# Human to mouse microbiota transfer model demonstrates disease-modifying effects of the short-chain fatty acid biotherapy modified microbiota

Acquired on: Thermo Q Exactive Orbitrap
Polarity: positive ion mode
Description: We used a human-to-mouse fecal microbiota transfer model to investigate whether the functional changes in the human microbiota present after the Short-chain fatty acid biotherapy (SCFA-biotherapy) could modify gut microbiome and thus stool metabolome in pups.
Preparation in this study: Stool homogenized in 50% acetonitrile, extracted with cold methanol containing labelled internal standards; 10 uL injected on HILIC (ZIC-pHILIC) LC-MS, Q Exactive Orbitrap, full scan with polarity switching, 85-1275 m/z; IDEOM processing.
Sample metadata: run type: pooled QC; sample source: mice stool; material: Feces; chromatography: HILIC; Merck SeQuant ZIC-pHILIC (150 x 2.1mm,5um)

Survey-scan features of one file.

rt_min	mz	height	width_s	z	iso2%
5.99	323.124	1.2e6	21	-	-
5.99	281.114	1.2e6	49	-	-
5.99	479.213	1.1e6	17	-	-
5.99	276.087	1.1e6	78	-	-
6.00	255.086	5.6e6	72	-	-
6.00	239.139	5.4e6	11	-	-
6.00	400.138	4.8e6	17	1	-
6.00	226.108	4.2e6	34	-	-
6.00	324.143	4.0e6	35	-	-
6.00	355.186	3.9e6	24	-	-
6.00	241.071	3.7e6	40	-	-
6.00	268.118	3.2e6	57	-	-
6.00	298.128	3.0e6	45	-	-
6.00	130.087	2.7e6	40	-	-
6.00	210.077	2.7e6	18	-	-
6.00	266.139	2.6e6	10	-	-
6.00	314.123	2.3e6	32	-	-
6.00	190.108	2.2e6	68	-	-
6.00	337.140	2.1e6	15	-	-
6.00	278.102	2.1e6	67	-	-
6.00	208.097	2.0e6	21	-	-
6.00	240.069	1.9e6	11	-	-
6.00	392.213	1.7e6	29	-	-
6.00	307.129	1.6e6	6	-	-
6.00	338.160	1.6e6	27	-	-
6.00	253.118	1.5e6	50	-	-
6.00	251.103	1.5e6	23	-	-
6.00	381.166	1.4e6	15	-	-
6.00	304.139	1.4e6	83	-	-
6.00	613.282	1.3e6	16	-	-
6.00	237.076	1.2e6	20	-	-
6.00	346.149	1.2e6	13	-	-
6.00	318.203	1.1e6	10	-	-
6.00	426.197	1.1e6	23	-	-
6.00	273.145	1.0e6	53	-	-
6.02	217.155	5.0e6	10	-	-
6.02	229.155	3.8e6	29	-	-
6.02	338.122	3.6e6	26	-	-
6.02	322.127	3.2e6	36	-	-
6.02	195.123	2.9e6	7	-	-
6.02	238.108	2.9e6	44	-	-
6.02	280.117	2.9e6	39	-	-
6.02	240.087	2.8e6	21	-	-
6.02	336.143	2.7e6	28	-	-
6.02	267.134	2.7e6	82	-	-
6.02	252.087	2.5e6	34	-	-
6.02	308.112	2.4e6	44	-	-
6.02	334.128	2.4e6	50	-	-
6.02	312.144	2.2e6	45	-	-
6.02	231.134	2.0e6	24	-	-
6.02	309.144	1.9e6	51	-	-
6.02	228.087	1.8e6	48	-	-
6.02	288.143	1.7e6	40	-	-
6.02	254.114	1.7e6	15	-	-
6.02	148.097	1.7e6	7	-	-
6.02	186.113	1.6e6	34	-	-
6.02	232.098	1.6e6	12	-	-
6.02	365.144	1.6e6	34	-	-
6.02	296.162	1.6e6	21	-	-
6.02	152.071	1.5e6	40	-	-
6.02	198.113	1.5e6	54	-	-
6.02	340.188	1.4e6	9	-	-
6.02	284.126	1.3e6	56	-	-
6.02	144.066	1.2e6	51	-	-
6.02	380.171	1.2e6	27	-	-
6.02	345.145	1.1e6	28	-	-
6.02	309.206	1.0e6	10	-	-
6.03	310.129	5.3e6	30	-	-
6.03	256.118	4.4e6	37	-	-
6.03	266.102	3.4e6	45	-	-
6.03	350.156	2.6e6	16	-	-
6.03	366.154	2.1e6	15	-	-
6.03	277.118	1.7e6	20	-	-
6.03	379.151	1.6e6	22	-	-
6.03	166.087	1.5e6	41	-	-
6.03	293.114	1.5e6	13	-	-
6.03	346.128	1.3e6	14	-	-
6.03	396.129	1.3e6	32	-	-
6.03	242.139	1.2e6	75	-	-
6.03	211.061	1.2e6	41	-	-
6.03	324.108	1.2e6	46	-	-
6.03	181.050	1.1e6	45	-	-
6.03	432.166	1.1e6	44	-	-
6.03	213.076	1.1e6	26	-	-
6.05	200.092	3.8e6	60	-	-
6.05	188.129	3.4e6	14	-	-
6.05	174.113	3.3e6	43	-	-
6.05	182.081	3.0e6	80	-	-
6.05	242.103	2.9e6	20	-	-
6.05	326.158	2.7e6	31	-	-
6.05	243.134	2.7e6	55	-	-
6.05	222.077	2.5e6	66	-	-
6.05	271.129	2.5e6	46	-	-
6.05	252.123	2.4e6	32	-	-
6.05	316.139	2.3e6	34	-	-
6.05	263.103	2.0e6	33	-	-
6.05	328.139	1.8e6	29	-	-
6.05	270.134	1.7e6	66	-	-
6.05	229.181	1.5e6	7	-	-
6.05	258.080	1.4e6	15	-	-
